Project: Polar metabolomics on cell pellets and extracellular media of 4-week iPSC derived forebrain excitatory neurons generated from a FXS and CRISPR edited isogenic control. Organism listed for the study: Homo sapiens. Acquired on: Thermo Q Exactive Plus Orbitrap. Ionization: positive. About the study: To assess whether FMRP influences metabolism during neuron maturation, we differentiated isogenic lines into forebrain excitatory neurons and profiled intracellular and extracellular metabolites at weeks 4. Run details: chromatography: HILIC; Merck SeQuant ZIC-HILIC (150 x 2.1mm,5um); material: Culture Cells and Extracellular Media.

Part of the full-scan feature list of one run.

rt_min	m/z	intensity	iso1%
10.13	143.040	4.8e4	-
10.13	151.035	4.6e4	-
10.13	200.201	4.5e4	-
10.13	272.185	4.2e4	-
10.13	130.098	4.0e4	-
10.13	135.092	3.5e4	-
10.13	204.088	2.9e4	-
10.15	140.082	5.2e5	-
10.15	266.109	2.5e5	-
10.15	427.095	6.1e4	-
10.15	175.098	5.2e4	-
10.18	114.111	3.4e5	-
10.18	309.227	5.3e4	-
10.20	163.033	6.2e4	-
10.20	150.066	5.2e4	-
10.20	142.142	5.1e4	-
10.20	181.031	4.7e4	-
10.20	160.116	4.5e4	-
10.20	145.170	4.1e4	-
10.20	145.986	3.9e4	-
10.20	183.113	3.7e4	-
10.20	226.936	3.4e4	-
10.23	223.955	1.7e5	-
10.23	464.129	1.7e5	-
10.23	487.205	1.1e5	-
10.23	186.912	1.1e5	-
10.23	204.923	6.7e4	-
10.23	156.071	6.0e4	-
10.23	244.902	5.9e4	-
10.25	442.147	4.8e5	22
10.25	295.094	1.6e5	-
10.25	129.139	8.0e4	-
10.25	204.008	5.7e4	-
10.25	313.104	5.4e4	-
10.25	192.175	3.8e4	-
10.28	212.165	5.6e4	-
10.28	112.059	4.3e4	-
10.28	214.217	4.1e4	-
10.28	135.117	3.6e4	-
10.28	175.123	3.6e4	-
10.28	225.952	3.4e4	-
10.30	251.160	4.5e4	-
10.30	136.112	4.5e4	-
10.30	71.069	4.5e4	-
10.30	314.269	4.3e4	-
10.30	182.024	4.0e4	-
10.30	195.138	3.5e4	-
10.32	134.118	1.4e5	-
10.32	325.903	4.2e4	-
10.35	144.928	1.5e5	-
10.35	453.343	6.2e4	-
10.35	285.200	4.4e4	-
10.35	136.950	4.4e4	-
10.35	180.138	4.3e4	-
10.35	133.134	3.4e4	-
10.35	116.082	3.1e4	-
10.37	108.081	6.7e4	-
10.37	142.098	5.1e4	-
10.37	149.096	4.5e4	-
10.37	130.050	4.3e4	-
10.37	184.108	3.7e4	-
10.37	182.081	3.6e4	-
10.40	120.973	1.0e5	-
10.40	197.008	5.1e4	-
10.40	197.129	4.4e4	-
10.40	260.072	4.1e4	-
10.40	133.076	3.8e4	-
10.42	186.944	9.3e4	-
10.42	168.946	5.1e4	-
10.42	254.175	4.7e4	-
10.42	234.918	4.7e4	-
10.42	203.184	4.0e4	-
10.42	194.154	3.7e4	-
10.42	117.091	3.5e4	-
10.45	98.097	4.2e5	-
10.45	170.093	5.8e4	-
10.45	156.071	5.5e4	-
10.45	226.180	5.3e4	-
10.45	126.103	5.1e4	-
10.45	192.138	4.4e4	-
10.45	164.063	3.1e4	-
10.47	238.180	5.3e4	-
10.47	280.162	4.9e4	-
10.47	234.149	4.7e4	-
10.47	216.123	4.7e4	-
10.47	96.056	3.5e4	-
10.49	156.070	7.8e4	-
10.49	156.083	7.1e4	-
10.49	105.070	4.1e4	-
10.49	340.268	3.8e4	-
10.52	323.145	1.0e5	-
10.52	191.180	5.3e4	-
10.52	458.913	4.4e4	-
10.52	173.092	4.2e4	-
10.52	160.116	3.8e4	-
10.52	209.154	3.3e4	-
10.52	181.122	3.1e4	-
10.54	320.001	1.2e5	-
10.54	556.969	7.5e4	-
10.54	420.929	7.0e4	-
10.54	378.947	5.6e4	-
10.54	417.978	4.8e4	-
10.54	265.139	4.6e4	-
10.54	578.949	4.3e4	-
10.57	278.988	5.1e5	7
10.57	322.951	1.4e5	-
10.57	341.983	1.2e5	-
10.57	316.943	8.8e4	-
10.57	356.965	8.2e4	-
10.57	185.165	4.9e4	-
10.57	178.098	4.6e4	-
10.57	108.045	3.9e4	-
10.57	145.934	3.4e4	-
10.57	159.157	3.4e4	-
10.59	302.064	8.0e4	-
10.59	363.965	4.8e4	-
10.59	200.237	4.3e4	-
10.59	150.066	3.2e4	-
10.61	168.123	4.8e4	-
10.61	203.150	4.3e4	-
10.64	280.169	1.3e5	-
10.64	180.895	5.1e4	-
10.64	192.175	3.7e4	-
10.64	150.077	3.4e4	-
10.64	126.078	3.1e4	-
10.64	157.989	2.6e4	-
10.66	257.006	4.0e5	-
10.66	284.197	3.1e5	-
10.66	224.979	1.3e5	-
10.66	420.918	9.5e4	-
10.66	388.181	9.2e4	-
10.66	223.945	7.2e4	-
10.66	151.035	5.3e4	-
10.66	198.149	4.3e4	-
10.66	272.186	4.2e4	-
10.66	185.129	3.6e4	-
10.66	178.159	3.3e4	-
10.66	195.113	3.2e4	-
10.69	268.177	1.7e5	-
10.69	398.937	8.6e4	-
10.69	212.087	8.5e4	-
10.69	269.169	5.8e4	-
10.69	205.086	4.4e4	-
10.69	383.217	4.2e4	-
10.69	150.113	3.0e4	-
10.71	278.862	1.2e5	-
10.71	213.094	7.6e4	-
10.71	274.032	7.4e4	-
10.71	345.087	3.5e4	-
10.71	87.045	3.3e4	-
10.74	405.913	1.1e5	-
10.74	212.106	8.9e4	-
10.74	195.088	4.6e4	-
10.74	181.988	4.3e4	-
10.74	113.060	4.1e4	-
10.76	276.964	1.0e5	-
10.76	158.913	9.0e4	-
10.76	391.958	6.7e4	-
10.76	257.932	6.4e4	-
10.76	301.938	5.8e4	-
10.76	178.036	5.3e4	-
10.76	525.862	3.2e4	-
10.76	178.108	3.2e4	-
10.78	189.091	1.8e5	-
10.78	140.038	1.1e5	-
10.78	133.028	9.0e4	-
10.78	252.977	7.2e4	-
10.78	401.869	6.9e4	-
10.78	259.190	5.5e4	-
10.78	292.942	5.3e4	-
10.78	350.932	4.7e4	-
10.78	193.109	4.4e4	-
10.78	130.050	4.3e4	-
10.78	243.992	3.6e4	-
10.78	161.092	3.5e4	-
10.78	168.066	3.5e4	-
10.78	136.112	3.4e4	-
10.81	244.024	2.0e5	-
10.81	137.983	1.5e5	-
10.81	396.914	6.8e4	-
10.81	465.926	5.8e4	-
10.81	470.881	5.2e4	-
10.81	248.022	4.8e4	-
10.81	293.098	4.6e4	-
10.81	424.945	4.5e4	-
10.81	421.887	3.8e4	-
10.81	222.098	3.0e4	-
10.83	142.939	5.2e5	-
10.83	166.015	2.7e5	-
10.83	285.964	2.3e5	-
10.83	164.128	1.8e5	-
10.83	382.837	1.1e5	-
10.83	260.001	1.0e5	-
10.83	428.989	8.1e4	-
10.83	218.975	7.0e4	-
10.83	220.916	5.4e4	-
10.83	215.094	5.0e4	-
10.83	135.117	4.9e4	-
10.83	164.093	4.6e4	-
10.83	358.233	4.5e4	-
10.83	132.056	4.4e4	-
10.83	212.165	4.3e4	-
10.83	228.123	4.3e4	-
10.86	262.888	3.9e5	-
10.86	183.965	3.1e5	-
10.86	309.040	1.3e5	-
10.86	212.085	8.7e4	-
10.86	322.946	7.6e4	-
10.86	162.076	5.7e4	-
10.86	127.062	4.5e4	-
10.86	105.034	4.4e4	-
10.86	112.040	3.9e4	-
10.86	129.055	3.8e4	-
10.86	183.113	3.6e4	-
10.86	374.941	3.6e4	-
10.86	258.243	3.5e4	-
10.88	202.997	1.7e5	-
10.88	257.153	1.1e5	-
10.88	153.077	5.9e4	-
10.88	281.920	5.5e4	-
10.88	379.897	5.0e4	-
10.88	264.884	4.5e4	-
10.90	224.979	1.9e5	-
10.90	284.870	8.7e4	-
10.90	115.076	4.3e4	-
10.90	354.026	3.8e4	-
10.90	150.027	3.8e4	-
10.90	97.065	3.6e4	-
10.93	164.921	3.9e5	-
10.93	280.169	1.2e5	-
10.93	223.945	9.5e4	-
10.93	180.895	8.8e4	-
10.93	222.911	4.7e4	-
10.93	167.107	4.2e4	-
10.93	111.044	3.4e4	-
10.95	262.897	8.1e4	-
10.95	157.074	7.0e4	-
10.95	284.879	6.6e4	-
10.95	181.109	4.1e4	-
10.95	198.149	3.6e4	-
10.95	186.222	3.5e4	-
10.95	107.086	3.3e4	-
10.98	162.097	7.2e4	-
10.98	108.056	4.6e4	-
10.98	174.149	4.3e4	-
10.98	176.092	4.2e4	-
10.98	123.075	3.8e4	-
10.98	123.117	3.8e4	-
10.98	365.207	3.7e4	-
10.98	398.232	3.5e4	-
11.00	172.112	5.7e4	-
11.00	142.098	4.8e4	-
11.00	144.077	4.6e4	-
11.00	235.181	4.6e4	-
11.00	110.097	4.5e4	-
11.00	239.106	4.5e4	-
11.00	709.514	4.4e4	-
11.00	251.096	3.9e4	-
11.00	99.100	3.7e4	-
11.00	170.129	3.3e4	-
11.00	220.170	3.2e4	-
11.00	126.078	3.0e4	-
11.03	140.071	6.1e4	-
11.03	223.169	4.9e4	-
11.03	205.086	4.3e4	-
11.05	167.118	5.6e4	-
11.05	151.035	4.3e4	-
11.05	180.138	3.9e4	-
11.05	117.091	3.7e4	-
11.05	340.884	3.6e4	-
11.05	140.021	3.6e4	-
11.05	147.169	3.0e4	-
11.07	203.007	2.3e5	-
11.07	217.950	8.0e4	-
11.07	213.123	7.5e4	-
11.07	228.171	6.1e4	-
11.07	159.100	4.6e4	-
11.07	116.082	4.5e4	-
11.07	340.268	3.6e4	-
11.07	257.153	3.4e4	-
11.12	104.071	5.5e5	-
11.12	161.999	4.8e4	-
11.12	313.176	4.7e4	-
11.12	216.123	4.0e4	-
11.15	164.930	3.2e5	-
11.15	178.059	2.6e5	-
11.15	183.975	1.2e5	-
11.15	239.932	7.0e4	-
11.15	88.073	4.6e4	-
11.15	71.069	4.4e4	-
11.15	206.190	4.3e4	-
11.15	74.101	4.3e4	-
11.15	149.096	3.9e4	-
11.15	203.184	3.9e4	-
11.15	193.109	3.8e4	-
11.15	183.113	3.3e4	-
11.17	133.076	4.5e4	-
11.20	142.948	3.7e5	-
11.20	220.925	1.7e5	-
11.20	218.984	9.2e4	-
11.20	265.139	9.1e4	-
11.20	240.143	4.5e4	-
11.22	131.086	2.2e5	-
11.22	200.041	5.9e4	-
11.22	204.923	5.2e4	-
11.22	160.116	4.0e4	-
11.22	194.154	3.9e4	-
11.22	186.149	3.7e4	-
11.24	262.907	8.6e4	-
11.24	340.884	4.7e4	-
11.24	232.170	4.3e4	-
11.24	158.922	4.2e4	-
11.24	211.200	3.2e4	-
11.27	201.973	1.4e5	-
11.27	242.907	8.6e4	-
11.27	129.055	5.0e4	-
11.27	87.045	3.7e4	-
11.29	186.912	9.8e4	-
11.29	110.097	4.2e4	-
11.29	236.899	3.6e4	-
11.29	123.081	3.4e4	-
11.32	242.999	6.7e4	-
11.32	221.023	4.8e4	-
11.32	212.106	3.9e4	-
11.32	582.273	3.8e4	-
11.32	132.056	3.6e4	-
11.32	133.101	3.6e4	-
11.32	209.154	3.5e4	-
11.32	182.081	3.1e4	-
11.34	120.973	1.8e5	-
11.34	137.065	5.5e4	-
11.34	222.149	3.5e4	-
11.36	223.955	1.3e5	-
11.36	303.921	4.9e4	-
11.36	126.078	4.6e4	-
11.36	164.093	4.2e4	-
11.36	185.129	3.4e4	-
11.41	121.084	4.4e4	-
11.41	204.088	3.7e4	-
11.41	340.268	3.6e4	-
11.41	168.066	3.6e4	-
11.41	108.045	3.3e4	-
11.44	206.067	5.7e4	-
11.44	136.112	4.4e4	-
11.44	178.086	3.3e4	-
11.44	150.027	3.3e4	-
11.44	192.175	3.2e4	-
11.44	244.033	3.1e4	-
11.46	383.217	6.0e4	-
11.46	389.345	4.5e4	-
11.46	234.149	4.1e4	-
11.46	108.056	3.9e4	-
11.46	149.096	3.6e4	-
11.49	398.265	5.0e4	-
11.49	144.077	4.6e4	-
11.49	241.180	3.7e4	-
11.49	184.108	3.7e4	-
11.49	217.191	3.6e4	-
11.49	159.157	3.4e4	-
11.49	130.050	3.0e4	-
11.51	94.046	6.2e4	-
11.51	143.118	5.0e4	-
11.51	230.175	4.3e4	-
11.51	198.149	3.2e4	-
11.51	220.206	3.2e4	-
11.51	112.062	3.2e4	-
11.53	203.184	3.9e4	-
11.53	98.080	3.5e4	-
11.53	172.146	3.5e4	-
11.53	171.077	2.8e4	-
11.56	185.092	6.2e4	-
11.56	244.903	5.2e4	-
11.56	254.175	4.5e4	-
11.56	96.064	3.4e4	-
11.56	175.098	3.3e4	-
11.58	133.097	2.3e5	-
11.58	180.904	7.3e4	-
11.58	113.060	3.9e4	-
11.58	211.108	3.6e4	-
11.58	328.296	3.5e4	-
11.58	332.280	3.3e4	-
11.61	181.031	7.1e4	-
11.61	326.280	4.9e4	-
11.61	205.004	3.2e4	-
11.63	167.107	5.2e4	-
11.63	226.180	4.7e4	-
11.63	209.190	4.2e4	-
11.63	97.065	4.0e4	-
11.63	365.207	3.8e4	-
11.63	161.092	3.2e4	-
11.66	182.118	5.3e4	-
11.66	212.106	4.2e4	-
11.66	164.107	3.5e4	-
11.68	209.165	4.4e4	-
11.68	225.196	4.4e4	-
11.70	185.165	5.2e4	-
11.70	313.176	4.9e4	-
11.70	182.081	4.2e4	-
11.70	199.015	3.9e4	-
11.70	285.181	3.4e4	-
